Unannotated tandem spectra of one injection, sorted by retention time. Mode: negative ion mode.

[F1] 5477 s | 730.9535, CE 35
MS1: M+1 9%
268.9501 : 5508 / 279.3145 : 4351 / 280.9848 : 4727 / 331.2039 : 7188 / 343.0827 : 3276 / 381.1572 : 2983 / 431.0293 : 3879 / 533.3115 : 2686 / 591.2123 : 3667 / 598.3913 : 2382 / 617.3319 : 1991 / 671.6760 : 3679 / 684.6010 : 10000 / 698.5919 : 3120 / 707.7082 : 4292 / 712.0005 : 6211 / 712.9792 : 4497 / 716.0457 : 2064

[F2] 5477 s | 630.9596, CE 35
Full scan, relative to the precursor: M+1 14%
280.9874 : 8696 / 331.0529 : 10000 / 369.0032 : 5532 / 380.9360 : 5742 / 431.2336 : 8994 / 504.7402 : 2915 / 518.9697 : 4185 / 584.3328 : 7632 / 586.4317 : 6128 / 587.5598 : 3391 / 592.2938 : 3838 / 593.6353 : 3228 / 597.3895 : 6567 / 603.3060 : 5361 / 603.9997 : 2908 / 611.0464 : 3076 / 612.2216 : 8696 / 613.4301 : 6899

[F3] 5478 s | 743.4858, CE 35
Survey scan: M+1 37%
279.2523 : 614 / 280.2939 : 952 / 281.2838 : 305 / 413.7111 : 211 / 505.4683 : 317 / 506.7793 : 548 / 507.4482 : 1516 / 508.2860 : 2971 / 509.3344 : 3435 / 652.5703 : 235 / 680.9492 : 10000 / 699.3117 : 213 / 713.2893 : 206 / 717.1491 : 506 / 725.0986 : 343 / 726.9287 : 231 / 727.6487 : 343

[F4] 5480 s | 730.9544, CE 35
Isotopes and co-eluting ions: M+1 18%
265.2178 : 2607 / 269.2111 : 2329 / 281.0972 : 2213 / 318.9898 : 2549 / 381.0779 : 8120 / 382.3401 : 2133 / 419.1332 : 1572 / 431.1339 : 3601 / 452.4958 : 1592 / 481.0012 : 3430 / 531.1843 : 1576 / 534.0429 : 1528 / 556.9891 : 2554 / 587.1517 : 1604 / 680.1299 : 2700 / 710.9096 : 1508 / 712.4746 : 10000 / 713.4345 : 3293

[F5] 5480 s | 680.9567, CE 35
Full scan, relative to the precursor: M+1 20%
255.2199 : 1686 / 256.1901 : 1687 / 275.1554 : 2805 / 280.8732 : 4988 / 329.3843 : 1815 / 331.1266 : 2277 / 381.0784 : 1769 / 423.2126 : 1896 / 430.9614 : 1720 / 507.5652 : 1768 / 612.0367 : 1549 / 623.5583 : 1855 / 634.6718 : 5679 / 637.7573 : 1737 / 645.6857 : 4138 / 651.8377 : 1731 / 660.9464 : 1964 / 663.3621 : 10000

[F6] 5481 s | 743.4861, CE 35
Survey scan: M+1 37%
255.3202 : 722 / 256.3167 : 266 / 404.6603 : 271 / 414.1696 : 246 / 436.9743 : 254 / 507.3165 : 2812 / 508.3074 : 4524 / 509.2950 : 4985 / 513.1425 : 281 / 681.0457 : 10000 / 683.0522 : 227 / 685.2678 : 222 / 701.3056 : 377 / 711.3252 : 248 / 723.2567 : 230 / 725.0670 : 424 / 726.6603 : 359 / 727.7078 : 935

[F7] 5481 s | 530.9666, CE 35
269.1535 : 2866 / 281.0683 : 8335 / 319.3177 : 2418 / 331.0126 : 4880 / 368.4454 : 2168 / 380.9149 : 2161 / 382.1716 : 1826 / 461.2610 : 2461 / 463.4205 : 2180 / 471.1736 : 4753 / 473.2842 : 2573 / 479.4334 : 2001 / 486.0742 : 4622 / 492.0719 : 1938 / 494.2606 : 4143 / 495.2851 : 2795 / 512.2596 : 7568 / 513.2990 : 10000

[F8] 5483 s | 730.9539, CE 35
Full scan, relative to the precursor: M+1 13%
231.0798 : 3865 / 269.3293 : 5425 / 281.2172 : 6938 / 331.1454 : 10000 / 381.1868 : 4485 / 382.4680 : 3850 / 431.1803 : 5576 / 470.7218 : 3921 / 481.0814 : 7617 / 531.1158 : 5376 / 649.1661 : 5176 / 670.2029 : 3169 / 683.8563 : 4192 / 684.7629 : 3542 / 685.9480 : 4143 / 694.9011 : 4043 / 712.6767 : 7798 / 713.6700 : 5537

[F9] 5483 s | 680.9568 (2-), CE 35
255.3366 : 4907 / 269.1365 : 3081 / 279.1299 : 2925 / 281.0692 : 3867 / 331.1245 : 4565 / 380.8864 : 10000 / 478.3896 : 2971 / 527.4225 : 2400 / 548.6465 : 2693 / 595.5672 : 4282 / 602.4411 : 2893 / 617.7032 : 3416 / 620.6166 : 4534 / 622.6055 : 2822 / 637.8050 : 4221 / 651.8486 : 2386 / 662.6058 : 8789 / 663.4362 : 5972

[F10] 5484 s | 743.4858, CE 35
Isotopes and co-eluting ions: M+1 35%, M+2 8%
278.2941 : 608 / 279.2916 : 1050 / 413.3009 : 528 / 415.1920 : 446 / 416.4089 : 203 / 485.4274 : 367 / 489.3521 : 507 / 507.2783 : 2106 / 508.2699 : 4712 / 509.4684 : 2411 / 652.5744 : 213 / 677.1661 : 234 / 681.0642 : 10000 / 699.1699 : 238 / 726.2333 : 266

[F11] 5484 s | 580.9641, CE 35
169.0590 : 1292 / 218.9524 : 1210 / 281.0435 : 1075 / 331.0683 : 2162 / 332.2393 : 1046 / 348.0106 : 975 / 355.0717 : 904 / 380.9869 : 909 / 431.0032 : 1505 / 500.4005 : 1451 / 513.0235 : 1500 / 518.6859 : 1915 / 535.1833 : 2277 / 536.5206 : 1323 / 537.4185 : 4282 / 561.1766 : 2302 / 562.8245 : 10000 / 563.6105 : 3870

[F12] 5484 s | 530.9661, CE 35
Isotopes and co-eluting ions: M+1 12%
168.9848 : 1157 / 219.0448 : 1819 / 269.2326 : 1166 / 281.0268 : 3645 / 331.1417 : 4194 / 369.0273 : 1598 / 381.1441 : 1132 / 435.4004 : 1219 / 440.3455 : 1527 / 447.1645 : 1400 / 470.5279 : 1543 / 471.4172 : 2092 / 476.6508 : 1256 / 487.4885 : 1990 / 501.2907 : 3118 / 510.8406 : 1416 / 512.2371 : 4438 / 513.3569 : 10000

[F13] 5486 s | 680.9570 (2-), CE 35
255.3151 : 2871 / 275.3284 : 3276 / 281.1540 : 10000 / 331.1026 : 6406 / 376.8201 : 2571 / 380.9554 : 8203 / 388.6222 : 3828 / 481.1517 : 3757 / 548.7781 : 2766 / 607.8231 : 2668 / 622.2236 : 4216 / 634.1932 : 4841 / 637.2308 : 6226 / 640.7698 : 7168 / 644.3152 : 3621 / 662.4041 : 7310 / 663.4794 : 5098 / 671.4001 : 2532

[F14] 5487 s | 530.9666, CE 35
268.8846 : 3457 / 280.9210 : 9253 / 331.0785 : 10000 / 389.0364 : 1980 / 446.9026 : 1729 / 462.9197 : 2725 / 469.3798 : 2351 / 472.3581 : 1522 / 477.3323 : 2169 / 485.1613 : 1744 / 486.3415 : 2761 / 487.1579 : 4031 / 494.5197 : 2388 / 495.3341 : 1666 / 501.5168 : 3083 / 511.0897 : 3020 / 512.1700 : 6816 / 513.3710 : 6240

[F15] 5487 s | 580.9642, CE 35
276.2469 : 1570 / 281.0510 : 4326 / 331.0186 : 5195 / 381.0766 : 2046 / 382.1986 : 1542 / 414.4024 : 1594 / 495.3223 : 1473 / 495.9379 : 1949 / 520.7474 : 1401 / 522.6829 : 1088 / 534.6282 : 1787 / 535.6649 : 1852 / 536.5118 : 2014 / 537.2645 : 2959 / 545.1895 : 1107 / 561.0479 : 4961 / 562.6487 : 10000 / 563.6607 : 5767

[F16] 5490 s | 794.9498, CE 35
710.5649 : 380 / 715.1344 : 210 / 730.9212 : 10000 / 731.5360 : 353 / 732.5516 : 206 / 734.3423 : 202 / 748.5140 : 2297 / 749.3192 : 253 / 750.5349 : 206 / 774.8806 : 247 / 776.3771 : 248 / 777.1739 : 260

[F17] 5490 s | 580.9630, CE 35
280.8983 : 1962 / 331.1277 : 1729 / 339.4003 : 1770 / 381.0497 : 3271 / 465.4678 : 1053 / 518.4564 : 2007 / 519.5977 : 1257 / 520.4276 : 1296 / 521.5655 : 1758 / 534.0748 : 2267 / 535.6069 : 1313 / 536.4590 : 2742 / 537.4371 : 2043 / 544.3336 : 2181 / 551.7068 : 1803 / 560.8903 : 1322 / 562.7091 : 8555 / 563.5723 : 10000

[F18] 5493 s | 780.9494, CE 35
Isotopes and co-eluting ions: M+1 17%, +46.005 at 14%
269.1424 : 2986 / 311.2927 : 1362 / 380.9520 : 2905 / 469.1938 : 2629 / 480.9262 : 1326 / 581.0778 : 3413 / 693.4440 : 2656 / 697.1832 : 1671 / 713.1627 : 1604 / 721.9860 : 1431 / 733.5810 : 2361 / 734.6711 : 3301 / 736.6845 : 3721 / 737.6028 : 3049 / 747.5084 : 1897 / 761.0911 : 1992 / 762.5155 : 10000 / 763.6331 : 2632

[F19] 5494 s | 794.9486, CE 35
538.4904 : 384 / 710.0881 : 299 / 730.9803 : 10000 / 748.4312 : 1993 / 758.7341 : 246 / 774.8308 : 226

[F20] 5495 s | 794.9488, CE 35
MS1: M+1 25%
538.1979 : 323 / 711.2991 : 226 / 730.9572 : 10000 / 747.9518 : 759 / 748.6708 : 1520 / 775.0889 : 591 / 776.9319 : 236 / 777.7668 : 284

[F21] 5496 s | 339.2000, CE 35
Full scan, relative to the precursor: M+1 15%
182.9372 : 10000 / 183.9436 : 1030 / 197.0388 : 629 / 198.0735 : 924 / 239.1776 : 514 / 253.0503 : 374 / 271.3266 : 411 / 275.2291 : 1378 / 277.0648 : 675 / 279.1635 : 452 / 282.2706 : 305 / 292.8831 : 290 / 295.2415 : 3188 / 297.1735 : 346 / 303.1789 : 230 / 311.3333 : 504 / 321.2140 : 7119 / 323.3664 : 549

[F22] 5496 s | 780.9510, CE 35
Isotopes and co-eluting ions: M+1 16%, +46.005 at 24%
280.9832 : 825 / 292.7615 : 845 / 331.2807 : 805 / 398.2031 : 944 / 431.1085 : 947 / 481.2108 : 1631 / 684.2113 : 1207 / 688.7589 : 792 / 692.0786 : 792 / 708.3483 : 1167 / 715.2355 : 2133 / 720.5397 : 1127 / 734.0167 : 971 / 736.9908 : 1355 / 737.8238 : 1399 / 762.4587 : 10000 / 763.1343 : 768 / 763.7966 : 914

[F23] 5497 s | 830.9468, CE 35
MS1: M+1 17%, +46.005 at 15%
241.1447 : 1819 / 253.1567 : 3853 / 255.3085 : 1561 / 269.0959 : 2715 / 391.3809 : 1437 / 553.2764 : 10000 / 554.1841 : 2603 / 631.3466 : 2106 / 688.0339 : 2461 / 747.0311 : 1484 / 770.4794 : 2886 / 771.7653 : 2769 / 776.6909 : 2593 / 784.5302 : 4502 / 787.1821 : 1710 / 812.0243 : 1554 / 812.8939 : 2418 / 813.6726 : 1472

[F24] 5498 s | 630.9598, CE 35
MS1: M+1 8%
278.0936 : 1326 / 280.9324 : 5605 / 331.1461 : 5186 / 368.9739 : 2037 / 381.0095 : 4419 / 512.2968 : 2192 / 515.9605 : 2671 / 536.9126 : 1514 / 567.0296 : 2032 / 569.9556 : 2688 / 571.8846 : 3948 / 580.7427 : 3350 / 584.8010 : 2700 / 586.3184 : 1904 / 587.3204 : 3052 / 612.4019 : 10000 / 613.4081 : 7021 / 614.3569 : 2184

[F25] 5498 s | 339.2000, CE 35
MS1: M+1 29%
170.0281 : 512 / 182.9624 : 10000 / 184.0514 : 781 / 197.2334 : 352 / 198.0880 : 507 / 211.1711 : 315 / 239.2479 : 748 / 251.0125 : 509 / 253.2965 : 284 / 271.2963 : 738 / 275.3083 : 1103 / 277.3144 : 518 / 281.2370 : 305 / 295.1696 : 2358 / 297.2799 : 312 / 311.2741 : 322 / 320.7014 : 1039 / 321.3899 : 4131

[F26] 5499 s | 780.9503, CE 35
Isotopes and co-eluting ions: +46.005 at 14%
268.9943 : 1964 / 281.1657 : 2537 / 331.0769 : 1448 / 481.1770 : 1761 / 488.5480 : 880 / 538.3609 : 1024 / 584.3500 : 1022 / 636.6411 : 1798 / 712.6806 : 2188 / 718.7024 : 2734 / 722.6684 : 1322 / 734.3637 : 1472 / 735.3114 : 1484 / 737.4575 : 1349 / 740.9464 : 1464 / 742.5448 : 1154 / 762.6155 : 10000 / 763.2858 : 1885

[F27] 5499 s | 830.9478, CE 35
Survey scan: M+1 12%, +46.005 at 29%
331.0597 : 2211 / 368.9355 : 4280 / 398.3422 : 3354 / 470.1143 : 2549 / 473.4763 : 3867 / 524.7656 : 2646 / 538.7232 : 2581 / 553.3828 : 10000 / 575.5642 : 5767 / 624.5582 : 3672 / 761.9700 : 2549 / 762.8679 : 2344 / 770.5048 : 2700 / 793.5811 : 6465 / 811.1983 : 6748 / 812.4271 : 3372 / 813.7160 : 7939 / 815.7333 : 3879

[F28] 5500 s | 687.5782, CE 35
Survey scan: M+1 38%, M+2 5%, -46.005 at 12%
249.0536 : 659 / 271.3387 : 219 / 358.1401 : 287 / 375.3294 : 399 / 528.3520 : 569 / 540.3267 : 264 / 581.1734 : 1066 / 626.6047 : 610 / 628.5320 : 342 / 642.0734 : 1960 / 642.7608 : 10000 / 644.5558 : 991 / 651.9517 : 578 / 664.8154 : 448 / 667.8740 : 533 / 668.7460 : 326 / 670.2537 : 2006 / 671.9609 : 286

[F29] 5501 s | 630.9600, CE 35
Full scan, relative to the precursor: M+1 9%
248.2179 : 2747 / 281.1272 : 2781 / 331.1268 : 7134 / 380.9610 : 7998 / 431.0367 : 8740 / 482.0837 : 3887 / 556.4129 : 3091 / 563.3210 : 4292 / 564.3839 : 2810 / 571.5464 : 2727 / 584.1218 : 3757 / 585.6452 : 2690 / 588.0865 : 3457 / 591.1023 : 3987 / 594.5770 : 3896 / 611.2991 : 2471 / 612.2499 : 10000 / 615.0896 : 3328

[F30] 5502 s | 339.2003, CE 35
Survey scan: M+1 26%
170.0967 : 280 / 182.9849 : 10000 / 184.0441 : 1306 / 197.1396 : 620 / 197.9744 : 961 / 225.0602 : 213 / 253.3049 : 219 / 268.3030 : 284 / 271.1609 : 549 / 275.1394 : 583 / 278.8902 : 284 / 294.3352 : 497 / 295.3465 : 2524 / 297.1183 : 287 / 311.1629 : 422 / 321.3447 : 5000 / 323.2664 : 318

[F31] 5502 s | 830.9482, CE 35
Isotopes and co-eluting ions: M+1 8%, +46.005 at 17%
281.1538 : 1410 / 391.4614 : 2871 / 520.0099 : 4155 / 531.2187 : 1163 / 553.5368 : 10000 / 571.3687 : 1921 / 600.3273 : 1047 / 631.0901 : 3394 / 713.2211 : 1370 / 713.9713 : 1555 / 716.5922 : 2328 / 726.3387 : 1901 / 730.3417 : 1663 / 767.0997 : 1742 / 770.6703 : 1597 / 776.7324 : 5781 / 792.6674 : 2510 / 815.3615 : 1533

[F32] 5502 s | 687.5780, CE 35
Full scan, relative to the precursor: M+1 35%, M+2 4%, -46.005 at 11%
564.1946 : 270 / 581.0601 : 502 / 600.3123 : 233 / 605.1226 : 336 / 621.0873 : 206 / 624.1909 : 243 / 625.1687 : 540 / 628.1054 : 268 / 642.6827 : 10000 / 645.0616 : 381 / 652.0956 : 406 / 661.9048 : 210 / 668.0571 : 343 / 669.0540 : 681 / 670.3257 : 682 / 672.8714 : 212

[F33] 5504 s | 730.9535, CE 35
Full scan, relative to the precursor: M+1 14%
269.1393 : 5264 / 281.0289 : 2971 / 293.3274 : 2764 / 330.9799 : 4785 / 381.0375 : 8667 / 387.4039 : 2478 / 428.6564 : 2554 / 431.1816 : 3691 / 618.4179 : 2700 / 621.0269 : 3210 / 667.6705 : 3877 / 672.1844 : 8486 / 673.4714 : 8457 / 684.3126 : 5439 / 687.5748 : 10000 / 691.9691 : 3323 / 710.9706 : 2219 / 712.7669 : 9497

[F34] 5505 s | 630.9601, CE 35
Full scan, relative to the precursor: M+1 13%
254.3166 : 2080 / 256.3068 : 2184 / 279.2915 : 1488 / 319.2158 : 2622 / 331.1465 : 3516 / 381.1279 : 4395 / 403.4307 : 1606 / 431.2762 : 3564 / 480.9567 : 1378 / 492.3605 : 1906 / 526.9481 : 3193 / 569.0798 : 2971 / 584.9171 : 10000 / 586.8457 : 4856 / 591.0113 : 3276 / 594.4382 : 2375 / 612.6415 : 6602 / 613.3765 : 1697

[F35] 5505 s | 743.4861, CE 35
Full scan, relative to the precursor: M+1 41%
254.3144 : 224 / 256.3135 : 376 / 278.2983 : 496 / 279.2527 : 471 / 280.3438 : 227 / 281.2293 : 634 / 413.2456 : 269 / 415.0575 : 502 / 489.2319 : 313 / 507.2689 : 2534 / 508.2828 : 5366 / 509.3892 : 3442 / 680.9796 : 10000 / 700.2554 : 229 / 701.0292 : 579 / 702.8216 : 434 / 725.8572 : 335 / 727.3704 : 1100

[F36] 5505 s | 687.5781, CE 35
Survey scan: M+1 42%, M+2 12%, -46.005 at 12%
311.1114 : 252 / 334.2924 : 516 / 500.0092 : 405 / 507.4235 : 392 / 554.4391 : 556 / 580.7183 : 311 / 602.1317 : 716 / 606.3084 : 974 / 610.2772 : 345 / 616.7253 : 206 / 624.4384 : 671 / 642.6506 : 10000 / 652.3528 : 571 / 666.0132 : 589 / 667.5900 : 573 / 668.9498 : 559 / 670.6310 : 1527 / 671.4455 : 662

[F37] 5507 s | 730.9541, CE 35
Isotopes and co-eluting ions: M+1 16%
241.1293 : 3262 / 280.9983 : 5205 / 381.0735 : 5083 / 431.1081 : 4734 / 468.9764 : 7407 / 479.3684 : 2194 / 481.1665 : 5054 / 515.1790 : 2812 / 523.0184 : 2225 / 599.3377 : 2935 / 661.3110 : 3755 / 684.2155 : 7271 / 686.2577 : 2729 / 687.1934 : 2881 / 694.9056 : 3108 / 711.9054 : 3037 / 713.1204 : 10000 / 714.9672 : 3750

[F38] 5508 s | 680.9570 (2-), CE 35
251.2254 : 2505 / 268.9780 : 1497 / 279.0970 : 1627 / 331.0659 : 2322 / 380.9448 : 1760 / 448.8000 : 1638 / 549.5972 : 1654 / 550.9305 : 1622 / 579.8012 : 2458 / 584.2684 : 1653 / 620.5491 : 1987 / 621.4946 : 5210 / 634.3154 : 2328 / 636.1878 : 2236 / 637.4404 : 2617 / 660.9026 : 2610 / 662.5994 : 10000 / 663.4341 : 5503

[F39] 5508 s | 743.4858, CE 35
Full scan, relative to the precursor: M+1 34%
249.1128 : 315 / 255.2061 : 419 / 257.2552 : 342 / 278.1824 : 364 / 416.2981 : 301 / 507.2601 : 3547 / 508.2983 : 6401 / 509.4328 : 5010 / 579.2317 : 284 / 680.9359 : 10000 / 699.0288 : 381 / 700.8455 : 581 / 701.7841 : 478 / 708.9847 : 323 / 709.8729 : 336 / 722.4763 : 265 / 725.0854 : 860 / 726.8532 : 331

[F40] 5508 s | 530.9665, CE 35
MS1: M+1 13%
268.9349 : 2837 / 281.1052 : 9893 / 331.2452 : 3416 / 345.2557 : 1980 / 372.0314 : 3008 / 381.0737 : 5566 / 385.0525 : 2253 / 440.1542 : 2527 / 469.4327 : 1746 / 471.3087 : 4458 / 472.3345 : 2108 / 485.0228 : 1884 / 486.3987 : 9658 / 487.2740 : 5020 / 493.6927 : 4880 / 511.1763 : 2864 / 512.2700 : 10000 / 513.2416 : 8613

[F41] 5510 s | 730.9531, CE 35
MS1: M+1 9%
219.0445 : 3926 / 268.9826 : 2839 / 281.1627 : 10000 / 330.9587 : 4697 / 380.8993 : 2275 / 400.2753 : 2429 / 411.3382 : 2981 / 526.2843 : 1799 / 581.1035 : 2030 / 670.4208 : 1871 / 671.1492 : 3706 / 684.0264 : 1781 / 687.7058 : 7300 / 711.1348 : 3965 / 712.5383 : 3906 / 713.5074 : 6401 / 714.2371 : 2159 / 716.2148 : 2079

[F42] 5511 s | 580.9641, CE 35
269.2186 : 2448 / 281.0638 : 4771 / 318.8698 : 3240 / 330.9990 : 5103 / 517.3309 : 2759 / 519.7455 : 2041 / 520.6236 : 3499 / 521.3434 : 2974 / 522.6034 : 3755 / 526.4256 : 2786 / 533.4448 : 2083 / 534.3667 : 2422 / 536.2758 : 3008 / 537.2100 : 3733 / 561.1846 : 3086 / 562.4545 : 10000 / 563.2599 : 7139 / 564.1082 : 4441

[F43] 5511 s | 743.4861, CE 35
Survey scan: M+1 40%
256.2531 : 367 / 279.0362 : 1077 / 280.1595 : 356 / 281.1240 : 368 / 413.2545 : 391 / 414.3570 : 429 / 431.1188 : 261 / 462.2599 : 308 / 507.2820 : 3481 / 508.3717 : 5806 / 509.3000 : 4312 / 533.3918 : 284 / 680.9821 : 10000 / 699.4321 : 459 / 700.6948 : 530 / 709.4540 : 270 / 725.0689 : 879 / 726.6487 : 320

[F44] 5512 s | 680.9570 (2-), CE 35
255.0996 : 3743 / 275.2274 : 1873 / 280.9623 : 5010 / 331.1288 : 3772 / 423.6143 : 3152 / 427.2670 : 1857 / 529.0410 : 1688 / 531.2972 : 3005 / 535.2861 : 2230 / 595.4838 : 1487 / 619.2680 : 1805 / 633.4640 : 2742 / 634.8046 : 3992 / 642.0421 : 2185 / 645.3253 : 2729 / 661.0465 : 1725 / 662.4759 : 7866 / 663.5285 : 10000

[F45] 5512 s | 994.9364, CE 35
306.8276 : 679 / 506.3954 : 842 / 725.0386 : 558 / 826.8759 : 331 / 865.7998 : 406 / 873.2710 : 559 / 875.1122 : 331 / 901.2556 : 1030 / 931.0216 : 10000 / 935.1886 : 673 / 948.4431 : 445 / 950.7274 : 559 / 954.9136 : 1017 / 958.4775 : 938 / 975.0918 : 754 / 976.7961 : 1007 / 977.6573 : 1305

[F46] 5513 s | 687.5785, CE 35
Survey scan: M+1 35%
467.3077 : 287 / 542.1585 : 255 / 626.2217 : 229 / 641.7018 : 10000 / 666.7639 : 307 / 669.3276 : 963

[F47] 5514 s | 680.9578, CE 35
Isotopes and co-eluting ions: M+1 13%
255.3148 : 7148 / 281.1182 : 4536 / 330.9719 : 8638 / 413.2612 : 5479 / 431.0134 : 8984 / 435.2742 : 6074 / 468.5742 : 4536 / 480.8771 : 4814 / 595.7061 : 9082 / 601.6644 : 4631 / 612.8830 : 4646 / 618.2653 : 6602 / 623.1630 : 6719 / 629.5820 : 5225 / 634.2711 : 8267 / 636.4655 : 7192 / 661.0910 : 5435 / 663.1148 : 10000

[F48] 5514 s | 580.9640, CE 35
268.9208 : 2585 / 280.9525 : 2798 / 331.0264 : 2405 / 381.0904 : 3074 / 423.5045 : 2357 / 436.5358 : 2144 / 518.5494 : 2896 / 519.3450 : 2656 / 521.4666 : 6782 / 522.3699 : 2681 / 523.5871 : 3486 / 535.3826 : 4792 / 536.4211 : 3296 / 537.4943 : 7939 / 545.4335 : 5298 / 562.4781 : 8257 / 563.4579 : 10000 / 566.2159 : 2095

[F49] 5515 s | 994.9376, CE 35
531.1454 : 229 / 563.2904 : 705 / 629.9541 : 1421 / 750.5760 : 518 / 752.4150 : 1298 / 827.0632 : 326 / 907.7498 : 874 / 931.0398 : 10000 / 933.3740 : 397 / 935.2775 : 636 / 948.2280 : 514 / 950.9375 : 747 / 955.1061 : 326 / 958.1733 : 303 / 965.8668 : 778 / 975.0671 : 744 / 976.5623 : 454

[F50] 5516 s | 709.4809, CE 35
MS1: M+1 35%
279.2229 : 10000 / 280.2970 : 3284 / 447.2950 : 1261 / 448.1737 : 385 / 691.4905 : 390

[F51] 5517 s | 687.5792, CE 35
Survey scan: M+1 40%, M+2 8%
387.3809 : 880 / 399.2587 : 291 / 415.2451 : 386 / 583.2147 : 485 / 603.7387 : 277 / 607.7470 : 338 / 619.5203 : 456 / 641.1411 : 1429 / 641.7427 : 10000 / 649.2308 : 276 / 651.2104 : 332 / 651.8853 : 464 / 664.3023 : 476 / 667.2438 : 415 / 668.0273 : 284 / 669.2007 : 1462 / 669.9294 : 359 / 681.5530 : 279

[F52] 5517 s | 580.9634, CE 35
331.0755 : 4382 / 381.1901 : 2003 / 453.2936 : 1516 / 478.6697 : 1368 / 492.5426 : 2542 / 512.3197 : 1384 / 516.9356 : 1692 / 519.6042 : 2158 / 521.5865 : 1874 / 534.4548 : 1602 / 535.3165 : 1761 / 536.8295 : 10000 / 542.6913 : 2144 / 545.3558 : 2698 / 557.9854 : 1288 / 560.8510 : 1697 / 562.3807 : 5093 / 563.3729 : 6973

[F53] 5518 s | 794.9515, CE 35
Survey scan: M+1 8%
464.3635 : 272 / 730.9914 : 10000 / 748.4621 : 4736 / 750.8318 : 301 / 771.5983 : 285 / 775.0787 : 307

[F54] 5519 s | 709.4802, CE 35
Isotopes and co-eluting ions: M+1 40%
279.2986 : 10000 / 280.2432 : 2507 / 447.2668 : 1367 / 448.2228 : 526 / 691.7045 : 670

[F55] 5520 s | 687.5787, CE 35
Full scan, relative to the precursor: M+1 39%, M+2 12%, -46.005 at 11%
303.1945 : 227 / 423.4605 : 284 / 572.5257 : 264 / 627.2835 : 209 / 633.0624 : 201 / 641.5473 : 10000 / 642.9273 : 485 / 643.6847 : 336 / 645.9916 : 241 / 659.6793 : 251 / 669.3620 : 552 / 670.7126 : 412 / 672.3150 : 217

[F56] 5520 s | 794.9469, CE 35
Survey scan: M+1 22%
537.2632 : 316 / 538.1249 : 213 / 730.8683 : 10000 / 748.4771 : 4946 / 772.0331 : 222 / 775.0070 : 444 / 776.4688 : 280

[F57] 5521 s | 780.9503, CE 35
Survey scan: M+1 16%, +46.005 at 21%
281.1750 : 1154 / 331.1146 : 1703 / 348.4210 : 1127 / 393.3903 : 1445 / 492.8405 : 2485 / 495.4203 : 1755 / 497.4391 : 955 / 505.6079 : 1289 / 664.7423 : 1832 / 704.5371 : 2136 / 713.1905 : 1736 / 734.4662 : 1934 / 735.2260 : 1616 / 736.7172 : 5483 / 758.1144 : 1272 / 762.5622 : 10000 / 763.4667 : 1279 / 773.7175 : 1093

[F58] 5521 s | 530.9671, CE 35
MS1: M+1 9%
269.0250 : 1523 / 281.1664 : 2334 / 331.0278 : 4434 / 434.3598 : 1993 / 457.3452 : 6738 / 462.4361 : 2644 / 463.2215 : 2705 / 468.4921 : 1676 / 479.3249 : 2448 / 485.2216 : 4204 / 486.5255 : 3540 / 487.3721 : 6763 / 494.2561 : 5234 / 501.1819 : 6104 / 512.4456 : 10000 / 513.2798 : 5933 / 519.1589 : 5698 / 524.9832 : 1646

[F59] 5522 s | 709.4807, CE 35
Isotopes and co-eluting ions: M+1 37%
279.2439 : 10000 / 280.3334 : 3501 / 447.3118 : 1602 / 448.3069 : 341 / 663.6103 : 251 / 691.2974 : 255

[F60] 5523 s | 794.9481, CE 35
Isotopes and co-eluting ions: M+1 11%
495.0828 : 272 / 504.4257 : 226 / 537.5732 : 289 / 710.4310 : 331 / 731.0164 : 10000 / 748.4713 : 5010 / 774.9786 : 306 / 776.7733 : 403

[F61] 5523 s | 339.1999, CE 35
170.0344 : 391 / 183.0193 : 10000 / 183.9485 : 724 / 196.9219 : 225 / 198.0407 : 640 / 224.9895 : 205 / 239.0821 : 416 / 251.2387 : 263 / 271.2546 : 385 / 275.3448 : 1652 / 277.0654 : 654 / 279.2000 : 462 / 295.2542 : 2842 / 303.1610 : 254 / 311.1941 : 425 / 321.2252 : 4709 / 323.3743 : 374

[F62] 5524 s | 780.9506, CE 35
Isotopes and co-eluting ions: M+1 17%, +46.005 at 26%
279.2486 : 1857 / 381.0328 : 1262 / 431.1086 : 1305 / 481.0785 : 2510 / 495.3353 : 2362 / 531.2117 : 3967 / 593.6152 : 1094 / 624.7383 : 2369 / 647.4163 : 1015 / 694.5720 : 2064 / 720.5627 : 1534 / 734.4012 : 6704 / 735.6857 : 1705 / 736.9359 : 1591 / 744.8920 : 3047 / 760.9564 : 2273 / 762.5555 : 10000 / 763.9877 : 1062

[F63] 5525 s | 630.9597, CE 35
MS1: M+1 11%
217.2185 : 1613 / 218.9716 : 1666 / 268.9053 : 1188 / 280.9542 : 5957 / 318.0270 : 2203 / 330.9683 : 5308 / 381.0569 : 1621 / 431.0949 : 10000 / 434.6551 : 2452 / 458.1133 : 1653 / 531.4848 : 1324 / 542.5649 : 2108 / 584.1841 : 3857 / 585.6104 : 2388 / 586.6761 : 1595 / 611.0751 : 2124 / 612.5627 : 6406 / 613.6363 : 1479

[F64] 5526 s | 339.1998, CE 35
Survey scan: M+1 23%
170.0728 : 534 / 183.0892 : 10000 / 184.1285 : 663 / 196.9388 : 468 / 198.0022 : 971 / 199.1131 : 376 / 225.1009 : 388 / 239.0333 : 358 / 253.2487 : 352 / 255.0789 : 476 / 267.0134 : 399 / 271.1332 : 677 / 279.2460 : 372 / 295.3065 : 2822 / 297.0132 : 286 / 311.3572 : 432 / 320.8695 : 1152 / 323.3187 : 755

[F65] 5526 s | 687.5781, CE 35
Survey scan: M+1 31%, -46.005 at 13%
351.1744 : 663 / 517.3010 : 297 / 545.2632 : 364 / 571.3780 : 353 / 581.0928 : 814 / 602.9168 : 331 / 624.8203 : 340 / 626.6949 : 337 / 627.6565 : 340 / 631.7827 : 551 / 642.4925 : 10000 / 643.2095 : 318 / 644.2346 : 314 / 647.7523 : 384 / 652.0751 : 338 / 670.0367 : 1449 / 671.3481 : 378 / 672.0192 : 256

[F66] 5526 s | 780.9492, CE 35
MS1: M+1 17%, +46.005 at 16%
380.9222 : 1157 / 444.1865 : 1040 / 480.9718 : 607 / 493.4661 : 775 / 559.9584 : 728 / 578.4062 : 1322 / 666.0746 : 715 / 718.4732 : 745 / 722.0846 : 785 / 734.2691 : 1155 / 735.0001 : 1082 / 735.6348 : 1038 / 737.1689 : 1383 / 744.6723 : 1663 / 746.6369 : 1145 / 760.6508 : 647 / 762.6078 : 10000 / 763.5572 : 3042

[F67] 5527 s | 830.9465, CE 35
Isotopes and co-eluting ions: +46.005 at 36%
276.3289 : 3079 / 318.9348 : 4253 / 391.2236 : 5239 / 575.1885 : 3201 / 590.2939 : 3406 / 630.6721 : 3503 / 638.7380 : 3010 / 679.1198 : 2935 / 737.6996 : 5430 / 762.4047 : 3762 / 767.0211 : 6089 / 768.9670 : 2930 / 800.9049 : 3516 / 811.1500 : 4839 / 812.8083 : 10000 / 813.7442 : 3142 / 814.8049 : 3506 / 820.4771 : 5347

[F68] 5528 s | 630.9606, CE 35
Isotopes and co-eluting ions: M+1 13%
219.0076 : 4138 / 230.8500 : 1742 / 281.0894 : 10000 / 313.3110 : 2590 / 319.1802 : 3682 / 331.1711 : 6582 / 381.1021 : 2185 / 431.0231 : 6489 / 501.2937 : 2272 / 521.0306 : 1836 / 559.1627 : 2053 / 567.2676 : 1725 / 584.1416 : 6826 / 588.4002 : 1783 / 594.2161 : 4592 / 612.4484 : 5474 / 614.2934 : 2468 / 621.7673 : 1693

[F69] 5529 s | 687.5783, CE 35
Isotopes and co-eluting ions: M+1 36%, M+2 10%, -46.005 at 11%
255.2704 : 281 / 279.3186 : 288 / 444.3384 : 263 / 455.1415 : 202 / 619.9343 : 224 / 623.8570 : 227 / 629.0396 : 234 / 642.5941 : 10000 / 668.9126 : 940 / 670.0546 : 605 / 671.4702 : 206

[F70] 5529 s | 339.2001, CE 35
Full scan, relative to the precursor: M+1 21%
169.9453 : 433 / 182.9601 : 10000 / 183.8905 : 785 / 197.0234 : 536 / 198.0911 : 1177 / 225.1708 : 320 / 239.1638 : 918 / 267.1454 : 237 / 271.2026 : 410 / 275.2646 : 1002 / 277.3366 : 890 / 294.1083 : 299 / 295.2738 : 1995 / 296.2509 : 300 / 297.2439 : 436 / 309.1572 : 533 / 321.2513 : 5796 / 323.3540 : 883

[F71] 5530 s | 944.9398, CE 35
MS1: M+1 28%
537.1307 : 202 / 595.8990 : 203 / 670.4448 : 299 / 743.0372 : 326 / 820.9843 : 301 / 881.0273 : 10000 / 891.7505 : 316 / 900.8044 : 520 / 909.3235 : 521 / 918.0618 : 452 / 924.7956 : 3586 / 926.1854 : 501 / 926.8170 : 243

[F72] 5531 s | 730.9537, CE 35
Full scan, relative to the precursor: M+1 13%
219.0524 : 4722 / 281.0640 : 10000 / 314.2823 : 2281 / 319.1459 : 2808 / 331.1433 : 7397 / 381.0609 : 8535 / 395.3141 : 2566 / 430.9249 : 3145 / 481.1164 : 2673 / 531.0515 : 9419 / 667.7674 : 2283 / 668.4898 : 2222 / 669.6864 : 4314 / 672.0652 : 2559 / 684.2386 : 3367 / 686.5427 : 5825 / 710.8687 : 3896 / 712.8643 : 9814

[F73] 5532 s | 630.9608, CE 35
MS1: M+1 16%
281.0060 : 1495 / 301.2251 : 1660 / 330.9980 : 8130 / 381.0379 : 7202 / 381.8705 : 2067 / 396.3107 : 1595 / 431.1902 : 3325 / 472.3322 : 1830 / 503.2829 : 1505 / 554.2346 : 1611 / 567.4281 : 1915 / 571.3663 : 4507 / 584.4304 : 7910 / 586.6639 : 3647 / 587.8581 : 10000 / 603.4941 : 6646 / 612.5674 : 8804 / 613.2741 : 3455

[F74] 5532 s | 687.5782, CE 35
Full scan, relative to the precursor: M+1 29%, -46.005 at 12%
343.3499 : 282 / 425.8488 : 972 / 468.1132 : 313 / 514.3658 : 313 / 581.1459 : 709 / 606.1601 : 591 / 615.9971 : 501 / 620.6859 : 370 / 624.2675 : 308 / 641.6045 : 493 / 642.5464 : 10000 / 644.3782 : 277 / 647.3273 : 330 / 652.6052 : 327 / 665.0516 : 385 / 669.7785 : 748 / 670.3824 : 591 / 673.1237 : 414

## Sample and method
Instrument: LTQ-FT (Thermo Fisher Scientific)
Sample: blank injection
Study: LC-MS analysis of parsley
Repository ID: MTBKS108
